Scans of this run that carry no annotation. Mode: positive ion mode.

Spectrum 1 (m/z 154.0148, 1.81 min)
strong (>30%): 93.9821 111.9961
medium (5-30%): 72.8846 110.0175 134.0229 135.0544 152.0364 152.0723
weak (<5%): 90.9001 107.0188 123.0523 126.0164 137.0442 150.9315

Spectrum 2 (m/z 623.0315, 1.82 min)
strong (>30%): 477.9837 540.0034 623.0324
medium (5-30%): 163.0058 331.9380 351.9441 393.9603 413.9665 415.9653 455.9803 457.9789 475.9889 541.0053 558.0150

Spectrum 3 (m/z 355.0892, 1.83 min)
strong (>30%): 163.0056
medium (5-30%): 135.0056 144.9918 164.0090
weak (<5%): 116.9916

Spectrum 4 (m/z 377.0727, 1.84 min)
strong (>30%): 163.0055 195.0592 377.0726
medium (5-30%): 116.9902 135.0060 142.9659 144.9910 164.0089 215.0268 221.0775 254.9954 273.0076 359.0598 375.1471

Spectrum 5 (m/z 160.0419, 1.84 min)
strong (>30%): 88.9906 130.0259 160.0419
medium (5-30%): 80.9833 93.0102 110.9890 115.0121 116.9902 117.0152 118.0224 131.0287 132.0418 135.0056 146.0484

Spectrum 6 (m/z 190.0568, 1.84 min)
strong (>30%): 122.0194 190.0567
medium (5-30%): 80.9837 94.0188 108.0013 144.0438 146.0236 147.0322 148.0396 160.0412 161.0491 162.0573 172.0431 188.0779

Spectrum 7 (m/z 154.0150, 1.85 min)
strong (>30%): 93.9822 111.9966 134.0224 152.0715
medium (5-30%): 72.8846 80.9838 90.9001 106.0225 108.0022 110.0176 113.0006 124.0356 135.0538 152.0344

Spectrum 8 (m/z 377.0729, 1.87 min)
strong (>30%): 163.0052 195.0579 377.0724
medium (5-30%): 88.9903 116.9919 135.0055 138.0296 144.9928 164.0087 215.0267 221.0749 254.9960 273.0086 359.0620

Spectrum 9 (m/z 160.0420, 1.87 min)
strong (>30%): 88.9908 130.0261 160.0420
medium (5-30%): 80.9835 93.0101 110.9892 115.0120 116.9922 117.0154 118.0226 131.0333 132.0405 135.0061 146.0471

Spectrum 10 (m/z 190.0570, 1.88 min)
strong (>30%): 122.0195 144.0436 188.0774 190.0576
medium (5-30%): 80.9837 94.0183 95.0024 107.0294 146.0231 147.0320 148.0398 160.0422 161.0488 162.0573

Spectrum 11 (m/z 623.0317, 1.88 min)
strong (>30%): 477.9828 540.0030 558.0128 623.0322
medium (5-30%): 163.0057 289.9257 331.9410 351.9454 393.9591 413.9711 415.9611 455.9789 475.9873 541.0052

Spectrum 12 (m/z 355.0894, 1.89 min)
strong (>30%): 163.0056
medium (5-30%): 135.0059 144.9921 164.0092
weak (<5%): 116.9917

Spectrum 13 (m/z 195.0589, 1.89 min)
strong (>30%): 138.0287
medium (5-30%): 110.0282 123.0020 139.0314 195.0589
weak (<5%): 83.0112 108.9959

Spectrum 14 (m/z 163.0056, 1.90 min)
strong (>30%): 88.9909 135.0061
medium (5-30%): 62.9694 95.9984 116.9921 145.0404 146.0478 161.0439 163.0052
weak (<5%): 79.0039 89.9941 134.0211 146.0241 148.0375

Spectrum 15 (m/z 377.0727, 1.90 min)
strong (>30%): 163.0054 195.0595 377.0731
medium (5-30%): 116.9910 135.0057 144.9920 164.0105 197.0142 215.0274 221.0804 236.9835 254.9955 273.0077 359.0613

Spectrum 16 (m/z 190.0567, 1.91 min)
strong (>30%): 144.0438 188.0769
medium (5-30%): 80.9844 94.0184 95.0024 107.0294 122.0192 131.0348 145.0477 147.0324 162.0576 172.0446 187.0705 190.0570

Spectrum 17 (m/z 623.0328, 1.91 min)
strong (>30%): 477.9834 540.0029 558.0140 623.0312
medium (5-30%): 163.0055 331.9398 351.9473 393.9609 413.9673 415.9640 455.9808 475.9868 541.0060
weak (<5%): 373.9525

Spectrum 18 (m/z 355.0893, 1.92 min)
strong (>30%): 163.0056
medium (5-30%): 135.0060 144.9919 164.0090
weak (<5%): 116.9921

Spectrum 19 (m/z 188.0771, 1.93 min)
strong (>30%): 144.0441 188.0776
medium (5-30%): 94.0184 95.0027 107.0292 145.0499 172.0432
weak (<5%): 125.0073 130.0260 131.0339 158.0621 160.0781 173.0518 186.0608

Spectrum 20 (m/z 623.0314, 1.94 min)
strong (>30%): 477.9829 540.0031 623.0318
medium (5-30%): 163.0056 289.9248 331.9375 393.9594 413.9675 415.9627 455.9807 457.9763 475.9878 541.0067 558.0148

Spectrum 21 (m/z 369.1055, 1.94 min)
strong (>30%): 144.9919 163.0053 177.0237
medium (5-30%): 116.9912 135.0062 149.0239 178.0268
weak (<5%): 129.0632 145.9947 195.0605

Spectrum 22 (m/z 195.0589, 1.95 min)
strong (>30%): 138.0286
medium (5-30%): 83.0115 110.0282 123.0022 139.0312 195.0591
weak (<5%): 108.9966

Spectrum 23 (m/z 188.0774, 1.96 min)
strong (>30%): 144.0442 188.0773
medium (5-30%): 94.0185 95.0031 107.0292 131.0340 145.0496 172.0440
weak (<5%): 125.0071 130.0259 146.0591 158.0623 160.0780 173.0508

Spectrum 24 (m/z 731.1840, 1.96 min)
strong (>30%): 163.0057 377.0728
medium (5-30%): 164.0093 378.0771
weak (<5%): 379.0843 429.0616 585.1130

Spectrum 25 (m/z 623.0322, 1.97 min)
strong (>30%): 540.0030 623.0321
medium (5-30%): 163.0054 331.9371 351.9455 393.9596 413.9670 415.9641 455.9794 475.9872 477.9827 541.0063 558.0134
weak (<5%): 289.9240

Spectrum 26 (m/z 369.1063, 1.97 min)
strong (>30%): 144.9919 177.0233
medium (5-30%): 116.9922 145.9956 149.0231 163.0060 178.0272
weak (<5%): 135.0059 147.0083 195.0593

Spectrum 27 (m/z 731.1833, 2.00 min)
strong (>30%): 163.0059 377.0731
medium (5-30%): 195.0593 378.0763
weak (<5%): 164.0098 177.0237 379.0794 429.0619 585.1126

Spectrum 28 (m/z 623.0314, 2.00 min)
strong (>30%): 477.9831 540.0030 623.0324
medium (5-30%): 163.0053 289.9251 331.9372 351.9440 393.9610 413.9676 415.9648 455.9794 475.9870 541.0037 558.0135

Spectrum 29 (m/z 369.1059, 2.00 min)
strong (>30%): 144.9918 177.0235
medium (5-30%): 116.9915 145.9950 147.0078 149.0239 163.0058 178.0274
weak (<5%): 195.0596

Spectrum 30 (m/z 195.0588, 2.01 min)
strong (>30%): 138.0286 195.0592
medium (5-30%): 83.0112 110.0282 123.0023 139.0318
weak (<5%): 108.9962

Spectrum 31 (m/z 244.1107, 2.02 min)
strong (>30%): 214.0601 229.0853 244.1101
medium (5-30%): 186.0614 215.0634 230.0887
weak (<5%): 83.9958 86.0484 144.9918 187.0654

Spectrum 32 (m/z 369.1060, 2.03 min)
strong (>30%): 144.9917 177.0235
medium (5-30%): 116.9920 145.9960 147.0081 149.0238 163.0058 178.0266
weak (<5%): 195.0592

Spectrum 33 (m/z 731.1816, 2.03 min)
strong (>30%): 163.0058 377.0728
medium (5-30%): 164.0086 195.0589 378.0764 379.0817
weak (<5%): 177.0240 215.0281 429.0617 731.1864

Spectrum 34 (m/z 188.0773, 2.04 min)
strong (>30%): 144.0442 188.0775
medium (5-30%): 94.0183 95.0030 107.0290 145.0501 172.0435
weak (<5%): 125.0072 130.0264 131.0335 146.0590 158.0618 160.0781 186.0615

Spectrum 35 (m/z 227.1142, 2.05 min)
strong (>30%): 86.0119 114.0492 164.0749 215.0692 227.1139
medium (5-30%): 86.0491 114.0111 120.0400 121.0241 132.0416 136.0752 170.0370 186.0632 199.1155

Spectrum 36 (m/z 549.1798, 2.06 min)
strong (>30%): 163.0056 195.0587
medium (5-30%): 196.0615
weak (<5%): 138.0283 164.0093

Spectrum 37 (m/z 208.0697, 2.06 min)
strong (>30%): 119.0078 147.0078
medium (5-30%): 91.0068 122.0184 134.0217 138.0179 146.0238 148.0385 160.0417 162.0562 164.0377 164.0729 206.0541 206.0930

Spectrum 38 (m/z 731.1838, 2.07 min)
strong (>30%): 163.0055 195.0590 377.0727
medium (5-30%): 196.0619 325.0547 378.0768 379.0807
weak (<5%): 164.0093 177.0235 283.0433 731.1801

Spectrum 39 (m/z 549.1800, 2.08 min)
strong (>30%): 195.0590
medium (5-30%): 163.0058 196.0617
weak (<5%): 138.0279

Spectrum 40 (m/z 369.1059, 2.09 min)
strong (>30%): 144.9918 147.0078 177.0229
medium (5-30%): 116.9914 148.0119 149.0234 163.0056 176.0394 178.0265 195.0582 208.0693
weak (<5%): 145.9957 190.0564

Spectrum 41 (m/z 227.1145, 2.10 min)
strong (>30%): 86.0120 107.9995 114.0120 121.0245 136.0751 159.0229 164.0756 170.0350 179.0881 180.0739 186.0620 190.0929 215.0677 227.1145

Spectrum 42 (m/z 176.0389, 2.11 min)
strong (>30%): 108.0009 120.0395 133.0135 134.0214 176.0391
medium (5-30%): 80.9839 107.0289 109.0059 126.0144 132.0419 146.0239 147.0313 148.0394 174.0594

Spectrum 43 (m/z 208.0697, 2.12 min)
strong (>30%): 119.0080 147.0078
medium (5-30%): 91.0070 120.0105 134.0219 138.0175 146.0238 148.0111 148.0405 162.0574 208.0692
weak (<5%): 136.0381 188.0402 206.0531

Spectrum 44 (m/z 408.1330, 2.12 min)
strong (>30%): 195.0591 232.0484 241.0544 320.0915
medium (5-30%): 166.0132 196.0620 204.0351 217.0436 223.0416 235.0569 287.0468 406.1775
weak (<5%): 242.0570 321.0927

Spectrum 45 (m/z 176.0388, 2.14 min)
strong (>30%): 108.0012 120.0393 134.0214 176.0394
medium (5-30%): 80.9843 106.0214 107.0287 126.0149 132.0424 133.0139 146.0241 147.0312 148.0396 174.0598

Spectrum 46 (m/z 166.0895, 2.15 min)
strong (>30%): 95.9985
medium (5-30%): 120.0402 121.0359 122.0195 122.0437 123.0264 124.0350 133.0138 136.0378 148.0404 164.0745 166.0894
weak (<5%): 123.0493 137.0451

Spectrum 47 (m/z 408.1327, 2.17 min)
strong (>30%): 195.0590 217.0435 232.0480 241.0541 320.0916
medium (5-30%): 196.0624 204.0353 223.0430 235.0559 242.0551 287.0472 406.1779
weak (<5%): 210.0507 406.1345

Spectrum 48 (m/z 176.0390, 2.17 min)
strong (>30%): 108.0008 120.0393 133.0140 134.0215 147.0313 148.0398 176.0393
medium (5-30%): 80.9837 106.0215 107.0293 130.0268 132.0420 146.0242 174.0600

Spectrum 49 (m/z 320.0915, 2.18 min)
strong (>30%): 318.1195
medium (5-30%): 95.9981 136.0387 195.0593 232.0465 241.0541 258.0889 260.0695 300.1031 302.0855 302.1205 304.1048 318.0866 320.0947

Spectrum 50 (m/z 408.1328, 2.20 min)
strong (>30%): 195.0588 217.0439 232.0482 241.0543 320.0916
medium (5-30%): 138.0282 196.0622 204.0353 210.0496 223.0429 235.0568 287.0464 406.1422 406.1726

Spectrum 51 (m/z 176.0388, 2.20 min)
strong (>30%): 108.0009 120.0400 134.0215 147.0322 176.0398
medium (5-30%): 80.9834 106.0224 107.0293 118.0230 132.0412 133.0138 146.0231 148.0396 174.0585

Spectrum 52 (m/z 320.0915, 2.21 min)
strong (>30%): 318.1196 318.1529
medium (5-30%): 95.9990 110.0165 195.0598 216.0725 232.0482 241.0548 274.0874 274.1249 300.1065 302.0869 302.1206 304.1056

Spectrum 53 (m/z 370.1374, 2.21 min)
strong (>30%): 147.0081
medium (5-30%): 144.9921 148.0120 163.0053 177.0233 195.0586 197.1015 208.0697
weak (<5%): 119.0072 147.0397 176.0391 196.0650 368.1005 368.1371

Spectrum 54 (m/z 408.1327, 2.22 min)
strong (>30%): 195.0588 232.0480 241.0538 320.0910
medium (5-30%): 194.0516 196.0623 204.0355 210.0509 216.0375 217.0440 223.0421 235.0568 406.1429 406.1761

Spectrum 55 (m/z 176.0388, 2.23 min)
strong (>30%): 108.0007 120.0400 133.0132 134.0214 147.0314 148.0394 176.0391
medium (5-30%): 80.9838 107.0286 118.0233 131.0321 132.0414 146.0245 174.0596

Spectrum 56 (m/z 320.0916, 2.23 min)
strong (>30%): 195.0595 318.1210 318.1530
medium (5-30%): 95.9985 120.0403 190.0551 218.0550 260.0703 274.1203 300.1069 302.0850 302.1197 303.1180 304.1028

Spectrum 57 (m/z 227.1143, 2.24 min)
strong (>30%): 136.0620 137.0687 149.0714 161.0738 163.0893 191.0885
medium (5-30%): 135.0524 138.0730 148.0634 165.0699 179.0882 209.1005 215.0680 227.1141

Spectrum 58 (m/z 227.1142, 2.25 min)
strong (>30%): 136.0610 137.0688 149.0716 161.0740 163.0898 191.0886 215.0672 227.1128
medium (5-30%): 122.0416 135.0552 148.0637 165.0710 179.0861 209.1025

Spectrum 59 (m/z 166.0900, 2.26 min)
strong (>30%): 95.9987 136.0387 148.0404 166.0906
medium (5-30%): 94.0190 95.0269 120.0388 121.0365 123.0265 124.0345 132.0319 137.0438 149.0484 164.0737

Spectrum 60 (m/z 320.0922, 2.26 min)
strong (>30%): 195.0592 318.1198 318.1499
medium (5-30%): 95.9985 173.0574 225.1346 246.0890 258.0914 272.0752 274.0879 300.1078 302.1213 304.1006 318.0839

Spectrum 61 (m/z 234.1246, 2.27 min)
strong (>30%): 122.0195 160.0420 176.0412 188.0409 217.0481 232.0723 232.1086 234.1257
medium (5-30%): 109.0093 148.0385 161.0496 162.0569 190.0583 216.0747

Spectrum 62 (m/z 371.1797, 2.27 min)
strong (>30%): 147.0076 177.0230 195.0587 197.1000
medium (5-30%): 86.0479 129.0262 138.0288 144.9925 147.0406 163.0059 177.0717 208.0717 223.0817 369.1371

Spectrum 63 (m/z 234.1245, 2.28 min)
strong (>30%): 122.0190 137.0203 148.0399 160.0417 161.0484 162.0580 188.0408 190.0573 217.0475 232.0718 232.1091 234.1251
medium (5-30%): 134.0219 188.0775

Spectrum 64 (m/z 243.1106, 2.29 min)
strong (>30%): 83.9950 86.0485 186.0611 214.0606 229.0845
medium (5-30%): 98.9295 107.0286 108.0008 123.0039 136.0372 158.0631 172.0435 198.0645 215.0616

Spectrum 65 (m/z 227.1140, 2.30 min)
strong (>30%): 120.0407 136.0356 137.0693 149.0712 161.0738 163.0898 165.0681 179.0885 180.0709 191.0892 213.0526 215.0317 215.0679 227.1152

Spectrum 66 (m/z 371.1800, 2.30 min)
strong (>30%): 147.0083 177.0237 195.0591
medium (5-30%): 86.0481 129.0268 138.0276 144.9921 147.0398 148.0117 177.0714 197.1000 208.0706 223.0826 369.1367

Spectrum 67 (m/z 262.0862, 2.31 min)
strong (>30%): 98.9298 120.0400 152.0351 260.0713 260.1079 262.0872
medium (5-30%): 108.0013 116.9451 134.0221 146.0248 160.0399 162.0583 188.0402 216.0769

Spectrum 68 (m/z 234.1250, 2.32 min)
strong (>30%): 122.0192 134.0212 146.0238 148.0391 160.0419 161.0487 176.0765 186.0614 188.0414 190.0573 216.0757 232.0727 232.1099 234.1250

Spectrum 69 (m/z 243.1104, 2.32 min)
strong (>30%): 83.9954 86.0483 186.0614 214.0597 229.0850
medium (5-30%): 98.9300 122.0203 136.0364 173.0494 184.0424 187.0623 198.0633 199.0568 228.0787

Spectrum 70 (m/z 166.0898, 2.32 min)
strong (>30%): 94.0185 95.9986 123.0273 124.0330 136.0375 146.0245 164.0366 166.0889
medium (5-30%): 91.0067 108.0369 120.0032 122.0419 148.0403 164.0743

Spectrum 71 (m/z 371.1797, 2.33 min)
strong (>30%): 147.0080 195.0585
medium (5-30%): 86.0485 129.0266 138.0274 147.0400 148.0117 177.0241 177.0702 196.0616 197.1000 208.0697 223.0808 369.1379

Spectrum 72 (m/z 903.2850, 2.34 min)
strong (>30%): 195.0585
medium (5-30%): 163.0052 196.0610 283.0396 325.0555 343.0674 517.1299
weak (<5%): 233.0200 301.0512 518.1304

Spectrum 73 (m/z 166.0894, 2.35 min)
strong (>30%): 95.9973 120.0036 122.0195 136.0375 146.0234 164.0372 166.0895
medium (5-30%): 91.0062 121.0117 122.0432 123.0279 126.9877 148.0403 149.0125

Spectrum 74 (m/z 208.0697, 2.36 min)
strong (>30%): 122.0190 162.0581 208.0702
medium (5-30%): 134.0213 146.0254 147.0081 147.0307 148.0394 152.0353 160.0426 164.0376 164.0733 190.0564 206.0898

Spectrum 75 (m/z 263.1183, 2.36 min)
strong (>30%): 120.0396 152.0349
medium (5-30%): 108.0016 116.0289 136.0378 148.0403 163.0053 174.0576 202.0587 207.0378 216.0765 261.1041 261.1382 263.1190

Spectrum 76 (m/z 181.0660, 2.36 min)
strong (>30%): 135.0533
medium (5-30%): 79.9990 107.0164 108.0245 109.0324 121.0352 122.0180 122.0420 125.0302 136.0582 163.0531 179.0594
weak (<5%): 91.0061 134.0222

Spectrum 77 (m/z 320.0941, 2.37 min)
strong (>30%): 195.0578 318.1183 318.1547
medium (5-30%): 95.9981 138.0268 246.0531 258.0919 272.1063 274.0896 300.1066 301.1082 302.0859 302.1188 304.1013

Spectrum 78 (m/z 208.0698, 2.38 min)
strong (>30%): 122.0195 162.0576 208.0699
medium (5-30%): 123.0243 134.0209 135.0279 146.0237 147.0311 148.0397 150.0542 151.0269 152.0345 160.0424 163.0309

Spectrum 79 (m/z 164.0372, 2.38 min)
strong (>30%): 120.0028 126.9862 133.0139 134.0217 146.0238 162.0216 164.0373
medium (5-30%): 95.9987 106.0213 107.9999 117.0163 121.0111 136.0373 147.0314

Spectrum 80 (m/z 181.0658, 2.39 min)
strong (>30%): 135.0531
medium (5-30%): 107.0163 108.0265 109.0328 121.0351 122.0437 125.0319 136.0603 163.0527
weak (<5%): 111.0106 120.0277 122.0190 123.0245 133.0360

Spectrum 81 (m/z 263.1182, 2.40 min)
strong (>30%): 120.0398 152.0347
medium (5-30%): 108.0011 116.0298 160.0414 163.0064 174.0586 190.0568 202.0591 207.0392 216.0761 261.1054 261.1381 263.1213

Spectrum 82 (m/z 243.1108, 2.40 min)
strong (>30%): 107.0291 108.0005 123.0033 186.0618 214.0598 229.0845
medium (5-30%): 83.9960 86.0483 98.9296 120.0392 136.0375 187.0677 198.0618 215.0620

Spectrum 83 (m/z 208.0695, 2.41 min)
strong (>30%): 122.0191 208.0699
medium (5-30%): 123.0250 134.0216 136.0371 146.0238 147.0312 148.0390 151.0276 152.0351 160.0415 162.0582 164.0382 206.0908

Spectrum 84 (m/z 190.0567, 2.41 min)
strong (>30%): 144.0438 146.0233 188.0773 190.0569
medium (5-30%): 107.0292 109.0088 122.0194 133.0138 145.0486 147.0310 148.0393 160.0427 162.0573 172.0438

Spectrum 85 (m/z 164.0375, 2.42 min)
strong (>30%): 133.0140 134.0214 136.0371 146.0239 162.0218 164.0378
medium (5-30%): 95.9990 108.0012 117.0147 120.0028 121.0112 122.0194 126.9870 149.0123

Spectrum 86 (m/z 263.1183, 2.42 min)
strong (>30%): 120.0397
medium (5-30%): 148.0415 150.0190 152.0357 160.0414 162.0570 163.0040 174.0600 188.0753 202.0570 216.0761 261.1066 261.1381 263.1192

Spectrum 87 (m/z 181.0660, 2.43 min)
strong (>30%): 135.0533 136.0599
medium (5-30%): 79.0043 107.0156 108.0258 109.0341 121.0335 122.0429 138.0179 150.0555 164.0691 179.0563 179.0900 181.0666

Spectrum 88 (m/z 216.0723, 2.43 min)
strong (>30%): 108.0009 109.0093 122.0194 144.0426 147.0304 160.0414 171.0584 172.0433 174.0592 188.0772 198.0636 201.0511 214.0599 214.0985

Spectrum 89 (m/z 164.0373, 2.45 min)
strong (>30%): 121.0361 122.0190 122.0434 134.0215 136.0375 146.0247 162.0206 164.0374
medium (5-30%): 91.0066 108.0019 121.0119 133.0138 149.0111 162.0573

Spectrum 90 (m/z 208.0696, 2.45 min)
strong (>30%): 122.0199 146.0245 150.0560 160.0419 162.0576 165.0820 208.0698
medium (5-30%): 121.0343 134.0214 136.0378 138.0181 148.0394 164.0384 206.0886

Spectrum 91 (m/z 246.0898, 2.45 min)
strong (>30%): 108.0011 123.0032 186.0613 188.0407 214.0596 229.0839 244.0745 244.1108 246.0903
medium (5-30%): 136.0379 187.0679 198.0274 202.0593 231.0649

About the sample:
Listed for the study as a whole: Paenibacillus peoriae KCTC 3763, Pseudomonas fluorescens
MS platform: impact HD
This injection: extract: 50% methanol in water; material: ground coffee culture extract; time: day 1
Data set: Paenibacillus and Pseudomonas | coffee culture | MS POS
